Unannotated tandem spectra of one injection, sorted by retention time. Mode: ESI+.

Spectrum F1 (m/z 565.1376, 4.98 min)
379.0776=34
409.0907=93
427.1011=100
428.1043=27
445.1068=42
457.1089=48
469.1053=56
481.1136=33
499.1206=52
511.1269=92
512.1260=28
529.1281=97
530.1384=32
547.1408=62

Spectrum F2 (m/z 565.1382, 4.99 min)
379.0798=32
397.0931=34
409.0894=81
427.1023=100
428.1047=30
445.1113=43
457.1117=42
469.1106=40
481.1107=44
499.1219=42
511.1202=75
529.1371=71
530.1443=30
547.1388=66

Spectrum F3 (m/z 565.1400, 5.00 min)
379.0783=52
397.0905=29
409.0904=80
427.0986=100
445.1127=37
457.1136=35
469.1057=47
481.1104=30
493.1146=28
499.1257=42
511.1229=83
512.1239=27
529.1322=77
547.1425=59

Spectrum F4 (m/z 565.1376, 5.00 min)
379.0815=47
397.0938=38
409.0916=90
427.1041=100
428.1037=28
445.1134=60
457.1122=41
469.1087=40
481.1108=37
493.1151=32
499.1238=58
511.1229=85
529.1316=73
547.1400=60

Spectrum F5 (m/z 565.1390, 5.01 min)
379.0796=40
397.0890=31
409.0912=92
427.1013=100
445.1136=45
457.1106=42
469.1153=35
481.1150=36
493.1191=25
499.1228=43
511.1205=79
529.1296=69
530.1357=25
547.1448=55

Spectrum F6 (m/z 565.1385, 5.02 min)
379.0822=34
397.0902=35
409.0898=84
410.0956=26
427.1017=100
445.1041=32
457.1147=33
469.1108=29
481.1116=36
493.1106=25
499.1178=41
511.1206=78
529.1329=81
547.1432=45

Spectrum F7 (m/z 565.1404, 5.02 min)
379.0816=29
391.0819=20
409.0912=79
427.1038=100
428.1010=20
445.1114=31
457.1103=27
469.1122=22
481.1118=25
493.1116=24
499.1196=35
511.1230=67
529.1312=64
547.1425=48

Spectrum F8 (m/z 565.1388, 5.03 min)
379.0840=31
409.0916=73
410.0956=20
427.1018=100
445.1131=34
457.1086=27
469.1104=22
481.1107=39
493.1092=24
499.1262=37
511.1224=76
529.1328=68
530.1333=28
547.1422=45

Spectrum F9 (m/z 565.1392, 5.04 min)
379.0758=34
409.0917=87
427.0996=100
428.1069=25
445.1160=27
457.1079=27
481.1144=40
493.1122=21
499.1282=38
511.1240=65
512.1221=25
529.1299=83
530.1427=21
547.1448=51

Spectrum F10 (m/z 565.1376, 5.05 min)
379.0810=32
409.0908=84
410.0911=22
427.1021=100
428.1082=29
445.1177=28
469.1104=24
481.1130=40
493.1132=32
499.1250=37
511.1198=78
512.1244=25
529.1309=70
547.1442=45

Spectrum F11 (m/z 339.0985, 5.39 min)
91.0615=5
93.0687=6
109.0253=6
127.0492=5
129.0778=6
135.0726=6
145.0263=29
177.0541=100
178.0557=13
321.0981=5

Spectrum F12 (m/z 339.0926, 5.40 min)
69.0342=9
97.0273=5
127.0388=7
145.0292=29
146.0312=8
146.0833=6
177.0539=100
178.0569=12
195.0564=6
273.1745=5

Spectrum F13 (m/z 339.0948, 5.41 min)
69.0316=7
117.0297=6
145.0313=23
146.0326=7
149.0608=6
162.1539=5
177.0541=100
178.0541=20
263.1170=5
285.1840=6

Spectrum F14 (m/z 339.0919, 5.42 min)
69.0315=9
81.0327=6
95.0854=6
127.0397=7
145.0290=26
147.0703=5
171.0830=5
173.1717=7
177.0547=100
178.0561=13

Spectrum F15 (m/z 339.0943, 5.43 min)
69.0359=11
81.0355=8
93.0771=5
95.0835=5
127.0377=7
135.1210=7
145.0286=24
177.0545=100
177.1424=6
178.0585=18

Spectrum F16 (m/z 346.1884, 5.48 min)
82.0852=20
107.0867=35
118.0662=100
119.0714=75
121.0992=24
123.1189=41
150.1374=42
160.0700=42
162.0970=24
169.1223=21
284.2038=38
286.1807=22
310.1620=24
328.1925=45

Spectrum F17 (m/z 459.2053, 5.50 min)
111.0604=8
113.0520=7
121.0990=8
127.0409=9
149.0943=100
150.0941=11
167.1070=16
293.1371=14
294.1393=6
311.1531=22
312.1500=6

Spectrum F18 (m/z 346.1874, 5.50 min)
81.0677=21
93.0687=40
107.0889=22
118.0670=94
119.0711=53
123.1181=100
133.1004=28
151.1100=21
158.0932=19
160.0714=50
169.1217=26
214.1637=19
328.1895=51
329.1904=23

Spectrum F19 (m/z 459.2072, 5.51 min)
93.0747=4
121.0993=11
149.0944=100
149.1547=4
150.0982=14
167.1086=19
293.1406=11
311.1516=36
312.1611=7

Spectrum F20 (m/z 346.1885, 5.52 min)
107.0842=81
109.1009=33
118.0661=100
119.0713=92
123.1164=98
151.1092=40
152.1219=28
160.0739=45
178.0892=38
258.1452=27
282.1853=26
284.2015=35
328.1877=69
329.2059=39

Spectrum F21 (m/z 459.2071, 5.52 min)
86.0948=4
111.0351=5
132.0599=4
149.0965=100
150.1019=14
167.1087=19
194.1170=4
287.1165=5
293.1349=12
294.1491=5
311.1453=32
312.1502=5

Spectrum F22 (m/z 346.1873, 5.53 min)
81.0695=28
106.0622=38
107.0811=51
118.0651=100
119.0736=73
123.1160=84
151.1133=37
158.0965=36
160.0735=41
162.0905=42
163.0902=29
284.2042=45
310.1741=31
328.1851=61

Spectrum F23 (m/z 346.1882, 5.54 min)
107.0802=57
118.0660=100
119.0705=61
123.1146=86
145.0279=29
151.1043=30
160.0749=33
162.1011=33
206.0777=38
207.1259=32
224.1349=33
284.1908=51
286.1803=36
328.1871=51

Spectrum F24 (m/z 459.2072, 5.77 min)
79.0564=2
93.0699=5
101.0605=3
107.0792=2
121.1010=5
123.1146=3
127.0354=6
131.0729=2
149.0950=100
150.1027=10
167.1046=15
177.0493=3
293.1328=16
311.1492=20

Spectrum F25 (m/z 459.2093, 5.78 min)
79.0542=3
85.0315=2
93.0697=4
111.0486=3
121.0988=3
127.0355=4
149.0950=100
150.0984=5
167.1037=16
293.1386=9
294.1444=2
311.1488=17
312.1414=4
312.2049=4

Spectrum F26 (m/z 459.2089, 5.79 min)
93.0700=4
111.0456=3
113.0592=3
121.1067=4
127.0374=4
131.0738=3
145.0479=5
149.0955=100
150.0991=11
167.1083=11
293.1406=10
311.1481=24
311.2211=3
312.1491=4

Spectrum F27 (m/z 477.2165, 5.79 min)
97.0276=7
113.0582=8
121.1014=12
145.0489=7
149.0958=96
150.0995=15
163.0389=100
167.1060=50
168.1098=11
293.1356=11
311.1443=56
312.1579=7
325.0904=22
329.1569=16

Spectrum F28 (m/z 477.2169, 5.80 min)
85.0280=6
97.0324=7
113.0594=5
121.1017=7
149.0953=100
150.0994=10
163.0381=81
167.1074=44
168.1080=6
293.1349=13
311.1489=35
312.1524=14
325.0891=23
329.1583=24

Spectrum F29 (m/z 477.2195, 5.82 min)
81.0675=11
97.0273=7
121.0992=7
127.0368=5
149.0957=100
150.0954=10
163.0390=69
167.1087=44
181.0474=6
293.1314=18
311.1475=39
312.1542=7
325.0910=15
329.1629=9

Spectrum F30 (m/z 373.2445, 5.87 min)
93.0693=36
95.0853=47
107.0848=69
109.1004=56
119.0845=41
121.1005=83
147.1169=38
149.0977=37
149.1292=40
161.1313=32
163.1484=37
283.2041=49
301.2138=100
319.2272=56

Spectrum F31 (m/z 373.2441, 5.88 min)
95.0858=77
107.0841=69
109.1019=49
119.0863=33
121.1023=50
133.1010=56
135.1171=39
147.1166=46
149.0955=34
149.1327=35
175.1473=38
283.2050=40
301.2163=100
319.2265=61

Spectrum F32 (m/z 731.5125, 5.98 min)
305.2549=7
319.2153=12
323.2576=13
337.2329=10
339.3341=6
341.2701=53
342.2705=20
355.2504=21
356.2497=11
359.2175=7
359.2767=54
360.2782=14
373.2572=100
374.2593=31

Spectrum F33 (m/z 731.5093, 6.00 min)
305.2470=12
319.2240=12
323.2485=14
323.2863=8
337.2315=8
341.2669=60
342.2646=11
355.2466=24
356.2506=9
359.2765=61
360.2829=20
360.3369=10
373.2555=100
374.2557=32

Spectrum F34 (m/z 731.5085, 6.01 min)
305.2336=11
319.2246=13
323.2579=11
337.2348=21
341.2650=37
341.3198=25
342.2732=18
355.2469=14
356.2361=7
359.2775=66
360.2810=15
373.2558=100
374.2647=20
375.2691=7

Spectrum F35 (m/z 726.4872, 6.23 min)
213.1451=3
301.2175=4
319.2226=10
335.2187=3
337.2356=13
338.2341=3
339.2470=6
353.2586=3
355.2483=100
356.2515=26
357.2802=2
371.2397=4
372.2688=5
372.3075=6

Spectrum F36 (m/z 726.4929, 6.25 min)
301.2203=4
319.2273=11
335.2236=3
337.2413=12
338.2423=5
339.2378=3
353.2481=2
355.2464=100
355.3643=3
356.2505=22
357.2456=5
371.2391=6
372.2715=7
372.3365=3

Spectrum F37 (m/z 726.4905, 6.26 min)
301.2211=4
317.2009=2
319.2217=9
320.2269=3
337.2345=12
338.2397=3
353.2344=2
355.2470=100
356.2505=19
357.2508=5
357.3326=2
371.2408=6
372.2725=5

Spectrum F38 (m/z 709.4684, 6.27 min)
197.1073=4
255.2208=5
260.9056=5
279.1710=4
301.2185=13
319.2288=25
320.2351=6
337.2371=39
338.2372=10
355.2453=100
356.2540=26
357.2474=8
363.2083=4

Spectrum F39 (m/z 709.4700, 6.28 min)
301.2160=11
319.2211=27
333.2177=4
336.2457=5
337.2336=32
338.2495=5
338.2967=5
355.2465=100
355.3699=3
356.2546=21
357.2612=4
357.3618=3

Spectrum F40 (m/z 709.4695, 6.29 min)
263.1626=3
283.2004=3
283.2491=4
301.2137=10
319.2203=27
320.2238=9
337.2367=27
338.2388=5
353.2529=3
355.2458=100
356.2512=18
357.2667=4

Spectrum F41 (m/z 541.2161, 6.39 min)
81.0671=20
93.0652=8
121.1012=8
127.0391=7
149.0967=100
167.1053=59
168.1107=11
177.0576=15
195.0691=16
293.1288=17
311.1464=53
312.1559=9
329.1580=26
330.1643=11

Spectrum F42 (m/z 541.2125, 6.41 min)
81.0713=15
111.0401=12
121.0988=7
149.0577=10
149.0954=100
150.0975=11
167.1043=67
168.1227=10
177.0534=10
293.1387=23
311.1450=47
312.1450=9
329.1553=21
329.2431=10

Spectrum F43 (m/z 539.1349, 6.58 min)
109.0644=7
151.0734=16
161.0624=18
163.0403=20
169.0954=6
177.0517=8
179.0706=100
180.0773=7
181.0494=53
197.0809=43
198.0776=7
359.1121=6
377.0862=92
378.0941=26

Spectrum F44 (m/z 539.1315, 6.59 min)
151.0744=25
161.0628=11
163.0373=33
164.0451=6
177.0504=6
179.0702=100
180.0711=11
180.1101=6
181.0493=55
182.0520=7
197.0804=66
198.0828=9
377.0894=88
378.0895=29

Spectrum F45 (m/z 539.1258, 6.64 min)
81.0695=3
151.0736=11
161.0592=8
163.0386=15
177.0534=7
179.0693=49
180.0751=4
181.0493=30
197.0817=31
198.0896=3
357.2108=3
377.0845=100
378.0924=22
379.0916=6

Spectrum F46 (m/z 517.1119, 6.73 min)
163.0386=100
164.0410=10
177.0519=12
301.2074=6
319.2228=16
397.1623=5

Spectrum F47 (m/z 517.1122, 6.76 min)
127.0386=5
145.0296=10
148.0801=5
163.0378=100
164.0458=14
177.0567=9
213.1675=5
235.1684=12
283.2010=6
301.1959=8
319.0587=6
319.2281=19
355.2632=6
445.2441=6

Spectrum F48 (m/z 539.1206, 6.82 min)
85.0248=9
177.0564=5
179.0719=30
180.0813=5
181.0463=5
360.1333=5
377.0832=100
377.2568=6
378.0815=9

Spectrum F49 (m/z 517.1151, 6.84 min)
107.0848=2
138.0565=3
163.0390=100
164.0400=7
177.0653=3
245.1673=2
273.2158=4
301.2149=14
319.2246=8
320.2778=3
337.2397=15
338.2381=4
355.2679=4
356.2212=2

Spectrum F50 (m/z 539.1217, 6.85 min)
145.0464=6
163.0375=14
177.0569=7
179.0699=32
197.0843=7
207.0678=7
213.1678=6
359.1005=6
377.0828=100
377.2840=6
378.0924=15
413.0359=6
499.1042=6

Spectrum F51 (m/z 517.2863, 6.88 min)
138.0559=7
163.0381=100
164.0396=15
255.2053=9
271.2114=5
273.2326=6
301.2139=28
302.2189=6
319.2273=40
320.2342=13
337.2376=84
338.2422=19
355.2419=25
356.2502=8

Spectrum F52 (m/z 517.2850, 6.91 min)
135.1195=9
163.0387=50
164.0492=11
255.2112=19
273.2148=19
283.2120=9
301.2142=69
302.2125=20
319.2281=65
320.2274=15
337.2353=100
338.2387=41
355.2469=52
356.2486=9

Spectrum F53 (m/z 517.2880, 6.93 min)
121.0993=8
163.0397=31
245.1570=15
255.2058=15
273.2218=8
283.2083=10
301.2169=51
302.2154=14
319.2260=54
320.2291=20
337.2377=100
338.2415=18
355.2497=64
356.2453=21

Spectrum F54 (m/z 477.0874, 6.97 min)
93.0838=4
163.0374=15
258.0693=4
301.0700=100
302.0779=16
325.1393=5
415.2200=4

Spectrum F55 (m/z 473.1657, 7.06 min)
82.0391=4
93.0656=8
97.0281=5
99.0395=4
109.0315=4
121.0990=11
127.0384=5
147.0759=4
149.0967=100
150.0957=12
163.0387=21
167.1088=9
293.1391=11
311.1510=6

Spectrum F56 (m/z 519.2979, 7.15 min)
95.0834=18
177.0519=18
285.2197=13
301.2121=14
303.2255=32
319.2291=20
321.2411=58
322.2625=14
337.2401=36
338.2368=18
339.2484=21
355.2447=14
357.2616=100
358.2633=23

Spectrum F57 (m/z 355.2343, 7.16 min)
81.0683=41
93.0694=60
95.0848=100
105.0695=44
107.0853=54
109.1005=74
119.0850=42
121.1014=82
123.1165=40
133.1006=71
135.1168=37
147.1152=43
301.2150=68
319.2284=46

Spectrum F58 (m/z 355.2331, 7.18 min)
81.0706=55
93.0700=81
95.0860=84
107.0856=84
109.1016=60
119.0858=51
121.1003=92
123.1169=54
133.0999=87
147.1165=58
161.1307=54
163.1486=60
301.2145=100
319.2260=65

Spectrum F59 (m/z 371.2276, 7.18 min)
95.0852=41
107.0855=37
109.1014=42
111.0799=34
119.0852=32
121.1007=44
125.0966=28
133.1024=40
147.1161=39
149.1316=26
283.2045=36
301.2141=98
319.2270=100
337.2379=50

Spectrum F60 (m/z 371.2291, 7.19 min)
81.0686=39
95.0850=43
107.0853=44
109.1010=30
119.0823=26
121.1002=41
133.1036=35
145.1002=24
147.1158=29
283.2068=28
301.2131=100
319.2239=100
337.2377=40
355.2429=29

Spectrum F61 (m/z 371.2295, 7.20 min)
81.0699=29
93.0690=30
95.0855=44
107.0839=42
109.1008=29
111.0784=27
121.1026=28
133.1005=38
173.1304=33
283.2014=39
301.2159=82
319.2267=100
337.2346=46
355.2455=29

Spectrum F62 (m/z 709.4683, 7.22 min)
301.2149=2
319.2274=10
320.2216=4
337.2307=7
338.2411=2
355.2465=100
356.2530=20
357.2491=5

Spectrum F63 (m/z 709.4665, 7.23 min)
319.2282=10
337.2309=10
355.2469=100
356.2482=21
357.2450=4

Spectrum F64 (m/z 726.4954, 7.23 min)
319.2206=2
337.2424=3
355.2460=100
356.2502=26
356.3327=4
357.2578=3
371.2425=14
372.2725=20
373.2837=5

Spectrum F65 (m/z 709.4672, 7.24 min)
301.2116=2
319.2273=11
320.2316=3
337.2383=12
338.2387=5
355.2482=100
356.2501=22
357.2487=3

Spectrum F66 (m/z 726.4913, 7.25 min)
319.2081=4
337.2348=2
353.2197=2
355.2464=100
356.2488=20
357.2547=3
371.2416=8
372.2705=18
373.2723=5

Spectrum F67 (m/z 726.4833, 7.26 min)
207.0601=2
319.2307=3
336.2262=2
337.2324=6
339.2473=2
353.2339=2
355.2463=100
356.2512=25
357.2558=4
371.2422=18
372.2716=18
373.2775=6

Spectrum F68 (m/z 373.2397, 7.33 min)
81.0694=36
93.0691=43
95.0854=37
107.0859=74
109.1055=32
119.0851=34
121.1004=66
133.1016=56
135.1153=34
145.1009=38
147.1167=40
149.1313=34
301.2140=100
319.2194=45

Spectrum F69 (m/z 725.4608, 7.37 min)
317.2106=8
319.2197=20
335.2198=9
337.2421=23
338.2463=9
353.2338=80
354.2253=20
355.2473=61
356.2545=12
372.2791=5
373.2576=100
373.3869=4
374.2565=20
375.2714=5

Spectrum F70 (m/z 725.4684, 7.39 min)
183.1326=5
319.2260=30
320.2317=5
335.2179=10
337.2367=33
338.2403=6
353.2340=86
354.2360=16
355.2454=66
356.2513=15
371.2332=7
373.2580=100
374.2570=22
375.2701=6

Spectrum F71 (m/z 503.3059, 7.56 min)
95.0878=18
97.0299=10
109.1026=11
123.1144=12
161.1333=10
163.1482=11
287.2340=34
305.2470=77
306.2527=33
323.2584=100
324.2604=16
341.2644=35
341.3107=27
342.2766=14

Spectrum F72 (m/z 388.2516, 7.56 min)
97.1007=21
107.0852=21
123.1161=22
125.0952=82
126.1027=9
143.1059=100
151.1096=11
153.0879=24
159.1122=11
177.0550=10
193.1225=14
237.1434=12
277.1845=18
295.1878=23

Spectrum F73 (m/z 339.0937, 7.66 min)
81.0685=31
83.0858=17
93.0682=17
95.0852=42
97.0987=15
107.0835=28
109.1000=31
119.0843=15
121.0991=17
123.1164=22
133.0984=16
135.1178=12
145.0291=30
177.0536=100

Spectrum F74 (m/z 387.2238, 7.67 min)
95.0863=23
107.0864=32
119.0853=32
123.1161=54
127.1129=34
159.1197=24
165.0894=45
207.1010=100
211.0987=58
225.1132=24
257.1479=26
293.1737=26
311.1830=27
333.2049=33

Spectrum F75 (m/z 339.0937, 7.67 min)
69.0709=13
79.0541=14
81.0696=23
83.0831=12
91.0561=11
93.0707=13
95.0871=18
107.0846=11
109.1012=20
121.1014=19
123.1173=12
145.0297=20
149.1316=14
177.0541=100

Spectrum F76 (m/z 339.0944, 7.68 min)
79.0550=8
81.0710=16
83.0844=12
93.0701=16
95.0854=27
107.0845=20
109.1034=22
121.1008=9
123.1167=10
133.0988=12
135.1142=9
145.0293=28
177.0551=100
178.0558=13

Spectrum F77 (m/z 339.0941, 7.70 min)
69.0683=11
81.0685=20
93.0710=22
95.0858=18
107.0868=17
109.1022=14
121.1009=13
123.1143=11
133.0995=10
135.1172=12
145.0281=39
147.1178=10
177.0541=100
178.0555=11

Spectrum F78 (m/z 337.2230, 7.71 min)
81.0684=33
93.0706=47
95.0851=29
105.0691=27
107.0848=58
109.0997=20
121.1005=33
123.1152=28
125.0952=23
135.1157=22
145.0296=28
147.1152=19
149.1312=38
177.0550=100

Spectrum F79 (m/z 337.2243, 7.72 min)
79.0528=30
81.0690=56
93.0690=65
95.0842=75
105.0702=29
107.0851=98
109.1004=41
121.1014=71
123.1152=35
125.0967=30
135.1147=40
147.1168=35
149.1315=63
177.0531=100

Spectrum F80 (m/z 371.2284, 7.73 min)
81.0692=34
93.0711=40
107.0844=69
111.0810=39
121.0990=35
133.1021=40
147.1163=40
159.1165=31
253.1950=32
289.2158=29
299.2002=100
300.2018=40
317.2061=99
335.2142=30

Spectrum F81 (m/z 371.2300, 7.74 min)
81.0686=28
93.0701=30
95.0842=52
107.0851=48
111.0804=47
121.1019=30
123.1156=28
135.1155=36
181.0867=27
289.2143=26
299.1975=71
317.2079=100
319.2194=25
335.2168=37

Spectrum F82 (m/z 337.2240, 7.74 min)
79.0527=27
81.0690=70
93.0698=64
95.0846=55
107.0857=100
109.1000=35
119.0865=31
121.0994=48
123.1164=61
133.1004=34
147.1165=30
149.1313=50
159.1175=30
177.0534=80

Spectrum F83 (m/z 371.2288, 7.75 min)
81.0685=32
93.0693=51
107.0853=72
109.1018=33
111.0793=36
121.1013=44
123.1163=49
133.1008=38
135.1167=36
139.0743=30
271.2047=29
299.1984=95
317.2111=100
335.2177=47

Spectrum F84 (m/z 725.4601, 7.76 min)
317.2073=17
335.2283=30
336.2255=15
337.2385=93
338.2407=22
351.2085=16
353.2323=69
354.2349=31
355.2467=62
357.2311=21
369.2329=18
371.2422=100
372.2537=24
387.2350=21

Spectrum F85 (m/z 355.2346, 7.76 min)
81.0691=78
83.0850=56
93.0685=76
95.0851=100
107.0853=92
109.0998=93
119.0872=69
121.1008=81
123.1161=97
131.0852=55
133.1013=80
147.1160=71
161.1306=72
301.2173=73

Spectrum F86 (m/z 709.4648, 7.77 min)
319.2248=24
320.2272=8
321.2065=3
335.2150=5
337.2383=100
338.2408=35
339.2090=4
353.2282=18
354.2374=7
355.2465=69
356.2467=18
357.2372=6
358.2369=3
371.2442=5

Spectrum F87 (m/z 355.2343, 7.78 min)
81.0692=70
93.0696=62
95.0850=100
105.0696=47
107.0852=86
109.1002=78
119.0847=71
121.1005=68
123.1175=58
133.1005=55
135.1159=44
145.1013=46
147.1165=56
301.2184=50

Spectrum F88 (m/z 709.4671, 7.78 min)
319.2277=18
320.2413=3
321.2250=3
335.2280=2
337.2372=100
338.2406=25
339.2425=5
353.2311=10
354.2294=6
355.2454=77
356.2510=17
357.2582=10
358.2646=3

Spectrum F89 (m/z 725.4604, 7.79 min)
317.2103=10
319.2263=14
335.2189=35
337.2360=100
338.2372=31
339.2233=16
353.2322=55
354.2386=10
355.2469=67
356.2466=26
357.2290=35
369.2288=10
371.2416=73
372.2639=11

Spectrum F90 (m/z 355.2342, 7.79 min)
81.0692=72
93.0698=69
95.0853=96
107.0856=100
109.1007=67
119.0845=76
121.1001=78
123.1166=92
133.1015=56
147.1172=67
149.1307=47
159.1167=53
161.1314=52
301.2136=54

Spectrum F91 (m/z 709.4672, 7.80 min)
319.2249=10
320.2305=3
335.2183=2
337.2368=100
338.2411=23
339.2348=4
353.2307=10
354.2345=4
355.2477=65
356.2511=13
357.2523=15

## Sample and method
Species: Eremophila gilesii
Mass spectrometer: micrOTOF-Q II
Phylogenetic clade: h12
Material: leaf extract
Setting: eremean
Project: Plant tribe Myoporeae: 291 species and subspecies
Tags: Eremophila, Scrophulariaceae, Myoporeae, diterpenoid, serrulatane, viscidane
